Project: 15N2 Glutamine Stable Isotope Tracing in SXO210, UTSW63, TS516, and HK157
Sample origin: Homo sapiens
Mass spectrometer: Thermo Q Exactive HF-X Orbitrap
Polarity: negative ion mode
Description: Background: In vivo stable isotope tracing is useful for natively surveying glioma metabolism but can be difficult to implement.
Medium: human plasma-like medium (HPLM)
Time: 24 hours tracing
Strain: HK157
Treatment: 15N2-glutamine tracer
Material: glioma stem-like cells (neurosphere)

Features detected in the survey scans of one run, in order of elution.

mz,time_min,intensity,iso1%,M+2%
566.930,9.97,5.7e4,-,-
742.069,9.97,5.7e4,-,-
360.011,9.97,5.5e4,-,-
505.971,9.97,5.4e4,-,-
235.991,9.97,5.4e4,-,-
323.037,9.97,5.4e4,-,-
297.153,9.97,5.3e4,-,-
339.200,9.97,5.1e4,-,-
277.184,9.97,4.2e4,-,-
315.960,9.97,4.0e4,-,-
217.003,9.99,1.4e5,-,-
408.011,9.99,5.9e4,-,-
631.956,9.99,5.6e4,-,-
587.937,9.99,5.3e4,-,-
72.009,9.99,4.2e4,-,-
543.944,10.01,6.0e5,13,7
609.961,10.01,1.9e5,21,-
516.973,10.01,1.9e5,50,-
134.047,10.01,1.6e5,-,-
311.168,10.01,1.6e5,-,-
252.490,10.01,1.5e5,-,-
210.008,10.01,1.4e5,-,-
603.957,10.01,1.4e5,19,-
241.980,10.01,1.4e5,-,-
625.935,10.01,1.4e5,-,-
168.948,10.01,1.2e5,-,-
565.954,10.01,1.2e5,-,-
174.992,10.01,9.6e4,-,-
195.992,10.01,8.8e4,-,-
547.945,10.01,8.2e4,-,-
546.942,10.01,8.1e4,-,-
341.999,10.01,7.2e4,-,-
142.929,10.01,7.1e4,-,-
538.954,10.01,6.9e4,-,-
132.982,10.01,6.6e4,-,-
247.093,10.01,6.4e4,-,-
170.997,10.01,6.3e4,-,-
647.916,10.01,6.2e4,-,-
379.136,10.01,6.0e4,-,-
506.196,10.01,5.9e4,-,-
620.020,10.01,5.6e4,-,-
209.030,10.01,4.6e4,-,-
293.486,10.03,5.1e5,22,-
393.072,10.03,3.9e5,12,-
565.926,10.03,3.6e5,-,-
549.952,10.03,3.5e5,13,-
402.995,10.03,3.4e5,11,-
137.940,10.03,3.0e5,-,-
174.947,10.03,2.4e5,-,-
265.148,10.03,2.1e5,14,-
264.474,10.03,1.8e5,-,-
316.044,10.03,1.5e5,-,-
549.940,10.03,1.2e5,-,-
234.913,10.03,1.2e5,-,-
252.924,10.03,1.1e5,-,-
354.061,10.03,9.6e4,-,-
647.930,10.03,9.5e4,-,-
505.776,10.03,8.5e4,-,-
384.833,10.03,7.6e4,-,-
392.903,10.03,6.8e4,-,-
528.465,10.03,6.5e4,-,-
565.914,10.03,6.3e4,-,-
301.474,10.03,6.2e4,-,-
215.067,10.03,6.0e4,-,-
312.891,10.03,5.5e4,-,-
110.940,10.03,5.4e4,-,-
337.898,10.03,5.2e4,-,-
119.011,10.03,5.1e4,-,-
513.974,10.03,4.8e4,-,-
184.938,10.03,4.7e4,-,-
299.965,10.03,4.5e4,-,-
396.865,10.03,4.2e4,-,-
109.942,10.03,4.1e4,-,-
527.958,10.05,3.3e5,25,12
311.469,10.05,9.3e4,-,-
581.900,10.05,8.0e4,-,-
663.904,10.05,6.5e4,-,-
631.943,10.05,5.5e4,-,-
139.938,10.05,5.4e4,-,-
119.037,10.05,4.8e4,-,-
200.912,10.05,4.8e4,-,-
384.985,10.05,4.6e4,-,-
124.007,10.05,4.6e4,-,-
174.040,10.07,1.4e5,-,-
169.029,10.07,1.4e5,-,-
346.056,10.07,1.2e5,-,-
331.114,10.07,6.7e4,-,-
335.902,10.07,5.5e4,-,-
237.091,10.07,5.0e4,-,-
236.023,10.09,7.9e5,7,-
208.065,10.09,1.1e5,-,-
587.908,10.09,4.1e4,-,-
194.906,10.10,6.7e5,-,-
195.008,10.10,2.5e5,-,-
385.109,10.10,7.0e4,-,-
168.981,10.10,5.9e4,-,-
119.059,10.10,4.7e4,-,-
272.000,10.12,4.4e4,-,-
87.045,10.14,6.0e5,-,-
286.916,10.14,5.3e4,-,-
181.000,10.16,1.7e5,-,-
173.957,10.18,1.9e5,-,-
318.921,10.18,6.1e4,-,-
180.952,10.18,4.8e4,-,-
116.928,10.20,3.4e5,-,-
262.955,10.20,1.7e5,-,-
236.918,10.20,8.5e4,-,-
588.075,10.20,7.1e4,-,-
278.929,10.20,5.3e4,-,-
310.902,10.20,4.1e4,-,-
133.014,10.22,6.7e5,-,-
154.947,10.22,4.9e5,-,-
302.947,10.22,7.6e4,-,-
370.881,10.22,7.1e4,-,-
302.890,10.22,6.3e4,-,-
242.052,10.22,4.0e4,-,-
246.981,10.24,1.5e5,-,-
174.954,10.24,1.3e5,-,-
170.977,10.24,6.0e4,-,-
288.909,10.24,5.4e4,-,-
360.932,10.24,4.8e4,-,-
155.947,10.24,4.5e4,-,-
215.033,10.26,7.6e5,6,29
174.041,10.26,1.2e5,-,-
92.928,10.26,4.7e4,-,-
275.088,10.26,4.1e4,-,-
208.934,10.28,8.0e5,-,-
286.912,10.28,1.4e5,-,-
235.953,10.28,1.3e5,-,-
209.934,10.28,8.8e4,-,-
233.924,10.28,4.6e4,-,-
368.919,10.28,4.5e4,-,-
313.931,10.28,4.2e4,-,-
158.970,10.30,9.2e4,-,-
204.989,10.30,8.8e4,-,-
210.931,10.32,3.1e5,-,-
185.010,10.34,7.4e5,-,-
347.047,10.36,2.6e5,15,-
149.009,10.36,9.9e4,-,-
445.024,10.36,9.5e4,-,-
460.998,10.36,7.3e4,-,-
429.050,10.36,7.0e4,-,-
467.006,10.36,5.4e4,-,-
341.039,10.38,3.9e5,11,-
363.021,10.38,2.7e5,-,-
158.009,10.38,7.9e4,-,-
378.995,10.38,6.1e4,-,-
340.930,10.38,6.0e4,-,-
209.976,10.38,5.3e4,-,-
385.003,10.38,4.4e4,-,-
194.906,10.40,6.9e5,-,-
96.009,10.40,4.4e5,-,-
261.073,10.40,4.3e5,10,-
210.972,10.40,2.0e5,-,-
198.954,10.40,1.2e5,-,-
241.083,10.40,7.3e4,-,-
155.046,10.40,6.7e4,-,-
184.985,10.40,5.8e4,-,-
176.994,10.40,5.6e4,-,-
348.916,10.40,5.6e4,-,-
198.992,10.40,5.2e4,-,-
384.986,10.40,4.8e4,-,-
128.037,10.40,4.1e4,-,-
288.949,10.42,8.1e5,-,-
247.057,10.42,2.7e5,-,-
423.033,10.42,2.5e5,-,-
287.953,10.42,2.3e5,-,-
146.046,10.42,2.3e5,-,-
366.927,10.42,1.8e5,-,-
445.015,10.42,1.6e5,-,-
226.035,10.42,1.5e5,-,-
403.008,10.42,1.4e5,-,-
289.949,10.42,1.0e5,-,-
304.080,10.42,6.6e4,-,-
102.056,10.42,6.5e4,-,-
290.946,10.42,6.4e4,-,-
466.997,10.42,5.5e4,-,-
113.035,10.42,5.0e4,-,-
96.977,10.44,4.9e5,-,-
270.939,10.44,1.2e5,-,-
460.988,10.44,1.0e5,-,-
96.965,10.44,9.8e4,-,-
385.112,10.44,9.2e4,-,-
439.006,10.44,8.5e4,-,-
482.970,10.44,6.5e4,-,-
132.995,10.44,5.6e4,-,-
208.937,10.44,5.2e4,-,-
129.038,10.44,4.7e4,-,-
485.034,10.44,4.3e4,-,-
254.911,10.46,1.4e5,-,-
352.833,10.46,1.2e5,-,-
604.070,10.46,1.1e5,-,-
348.902,10.46,1.0e5,-,-
358.841,10.46,1.0e5,-,-
384.960,10.46,8.5e4,-,-
456.808,10.46,7.1e4,-,-
224.845,10.46,5.9e4,-,-
330.863,10.46,5.6e4,-,-
434.752,10.46,5.2e4,-,-
426.997,10.46,5.0e4,-,-
